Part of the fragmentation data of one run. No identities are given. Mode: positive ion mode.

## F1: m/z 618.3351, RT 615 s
>60% at m/z 295.168, 313.180.
25-60% at m/z 107.048, 149.095, 267.173, 296.172, 417.205.
5-25% at m/z 145.101, 163.111, 191.105, 249.165, 277.156, 285.182, 314.183.

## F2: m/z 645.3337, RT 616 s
>60% at m/z 311.163.
25-60% at m/z 177.126, 293.152.
5-25% at m/z 107.048, 237.161, 247.147, 251.141, 265.158, 275.141, 283.166, 294.154, 312.166, 329.173, 433.200.

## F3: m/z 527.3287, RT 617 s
>60% at m/z 313.177, 527.335.
25-60% at m/z 295.167.
5-25% at m/z 159.084, 179.141, 180.143, 211.108, 225.128, 251.139, 251.177, 267.167, 277.162, 285.184, 314.180.

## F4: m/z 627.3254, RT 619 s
>60% at m/z 177.126, 293.150, 311.163.
25-60% at m/z 107.049, 265.157.
5-25% at m/z 151.109, 175.075, 178.129, 227.102, 237.162, 247.144, 275.142, 283.167, 294.155.

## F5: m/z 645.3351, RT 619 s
>60% at m/z 311.163.
25-60% at m/z 265.157, 293.152.
5-25% at m/z 151.111, 161.095, 177.126, 237.162, 247.147, 251.142, 275.142, 283.167, 294.155, 312.166, 329.173.

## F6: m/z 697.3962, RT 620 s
>60% at m/z 697.405.
5-25% at m/z 265.157, 293.155, 436.227, 500.187, 695.357, 695.447.
<5% at m/z 107.050, 237.201, 267.167, 295.103, 353.170, 396.159, 695.317.

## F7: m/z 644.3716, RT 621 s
>60% at m/z 311.163.
25-60% at m/z 293.152.
5-25% at m/z 151.111, 161.094, 177.126, 237.162, 247.147, 251.141, 265.157, 275.142, 283.168, 294.156, 312.166, 329.173.

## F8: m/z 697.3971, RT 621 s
>60% at m/z 697.402.
5-25% at m/z 107.049, 277.157, 293.155, 296.148, 310.154, 311.161, 329.173, 353.172, 362.163, 390.194, 529.214, 561.315, 695.315.

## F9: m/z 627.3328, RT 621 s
>60% at m/z 293.152, 311.162.
25-60% at m/z 177.126, 265.157.
5-25% at m/z 105.033, 107.048, 151.110, 175.074, 195.117, 201.090, 247.148, 275.143, 283.167, 312.166.

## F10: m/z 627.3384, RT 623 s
>60% at m/z 293.152, 311.163.
25-60% at m/z 177.127, 265.157.
5-25% at m/z 107.049, 151.110, 161.095, 175.075, 247.146, 275.139, 283.169, 294.154, 295.163, 312.164.

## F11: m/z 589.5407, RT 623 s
>60% at m/z 589.549.
5-25% at m/z 240.232, 267.175, 295.166, 313.178, 314.187, 335.158, 395.178, 396.184, 423.214, 529.291, 530.295, 571.520, 572.528.

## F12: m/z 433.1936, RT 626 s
>60% at m/z 311.163.
25-60% at m/z 293.151, 312.166.
5-25% at m/z 119.085, 195.115, 217.086, 233.133, 237.164, 251.144, 265.157, 275.139, 283.168, 294.155, 433.197.

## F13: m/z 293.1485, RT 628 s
>60% at m/z 293.149.
25-60% at m/z 247.146, 265.159, 275.146.
5-25% at m/z 171.081, 195.117, 197.095, 209.093, 223.119, 233.132, 234.133, 250.127, 251.142, 266.157.

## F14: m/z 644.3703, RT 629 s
>60% at m/z 311.163.
25-60% at m/z 151.111, 265.157, 293.151.
5-25% at m/z 105.033, 237.163, 247.147, 251.141, 266.160, 275.142, 283.168, 294.156, 312.167, 353.173.

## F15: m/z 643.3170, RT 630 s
>60% at m/z 293.152, 311.163.
25-60% at m/z 151.111, 265.157, 353.173.
5-25% at m/z 105.033, 177.125, 237.162, 247.147, 275.140, 283.167, 312.165, 329.175, 354.174.

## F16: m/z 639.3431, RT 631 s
>60% at m/z 311.161.
25-60% at m/z 177.126, 265.155, 293.151.
5-25% at m/z 107.050, 178.132, 237.164, 247.149, 251.143, 275.137, 283.170, 294.155, 312.165, 329.178.

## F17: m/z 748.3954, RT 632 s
>60% at m/z 88.076.
25-60% at m/z 311.164.
5-25% at m/z 151.110, 265.155, 293.152, 312.165, 683.326.
<5% at m/z 283.169, 294.154.

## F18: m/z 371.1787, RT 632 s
>60% at m/z 313.179.
25-60% at m/z 217.121, 293.150, 295.165.
5-25% at m/z 123.044, 123.077, 133.100, 161.100, 199.109, 225.124, 253.118, 265.164, 311.157, 314.188.

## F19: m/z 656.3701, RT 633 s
>60% at m/z 311.162.
25-60% at m/z 293.151.
5-25% at m/z 107.048, 177.126, 247.147, 251.142, 265.156, 275.143, 283.167, 294.155, 312.166, 313.173.
<5% at m/z 353.175, 579.331.

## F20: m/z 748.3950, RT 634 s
>60% at m/z 88.076, 311.162.
5-25% at m/z 89.078, 151.111, 161.096, 265.160, 293.152, 312.161, 683.326, 748.397.
<5% at m/z 283.169, 371.174, 455.191.

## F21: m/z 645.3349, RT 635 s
>60% at m/z 311.163.
25-60% at m/z 177.126, 265.157, 293.152.
5-25% at m/z 107.049, 161.095, 237.162, 247.146, 275.142, 283.167, 294.155, 312.166, 329.173, 433.199.

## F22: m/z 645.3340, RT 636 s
>60% at m/z 311.163.
25-60% at m/z 177.126, 265.157, 293.152, 312.166.
5-25% at m/z 107.049, 161.096, 247.147, 251.141, 275.141, 283.167, 294.156, 329.173, 433.200.

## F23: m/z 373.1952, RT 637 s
>60% at m/z 313.178.
25-60% at m/z 217.121, 295.167.
5-25% at m/z 123.081, 133.100, 149.096, 171.116, 199.110, 218.123, 253.122, 267.174, 296.170, 314.183, 355.188.

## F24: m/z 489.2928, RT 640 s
>60% at m/z 177.127.
5-25% at m/z 107.048, 178.129, 489.298.

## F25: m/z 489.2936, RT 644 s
>60% at m/z 177.127.
5-25% at m/z 107.049, 178.130, 489.299.

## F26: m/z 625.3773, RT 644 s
>60% at m/z 295.169, 308.148, 625.382.
25-60% at m/z 107.049, 237.160, 249.164, 267.171, 275.146, 277.154, 293.153, 311.163, 313.174, 353.174.
5-25% at m/z 294.156.

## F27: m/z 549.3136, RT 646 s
>60% at m/z 177.127.
25-60% at m/z 107.049, 267.173, 295.168.
5-25% at m/z 171.116, 178.129, 268.175, 277.158, 296.172, 313.179, 489.299.
<5% at m/z 249.162.

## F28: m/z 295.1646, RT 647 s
>60% at m/z 295.168.
25-60% at m/z 267.173.
5-25% at m/z 135.078, 199.109, 211.110, 225.128, 249.164, 253.121, 268.177, 277.156.
<5% at m/z 159.080, 207.115, 212.116, 239.106.

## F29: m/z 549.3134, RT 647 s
>60% at m/z 177.127.
25-60% at m/z 107.049, 267.173, 295.168.
5-25% at m/z 171.115, 178.129, 268.175, 277.157, 296.171, 313.178, 489.298.
<5% at m/z 249.164, 471.289.

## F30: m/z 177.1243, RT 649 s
>60% at m/z 107.048.
5-25% at m/z 79.055, 93.070, 108.052, 135.077, 136.084, 177.125.
<5% at m/z 71.086, 72.995, 107.094, 121.104.

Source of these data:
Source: Euphorbia lathyris
Acquired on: Maxis II q-TOF
Preparation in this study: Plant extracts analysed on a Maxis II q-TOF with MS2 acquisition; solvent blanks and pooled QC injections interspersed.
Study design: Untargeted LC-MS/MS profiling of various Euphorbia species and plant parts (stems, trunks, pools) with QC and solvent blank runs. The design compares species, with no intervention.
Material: stem
Project: Various plant parts
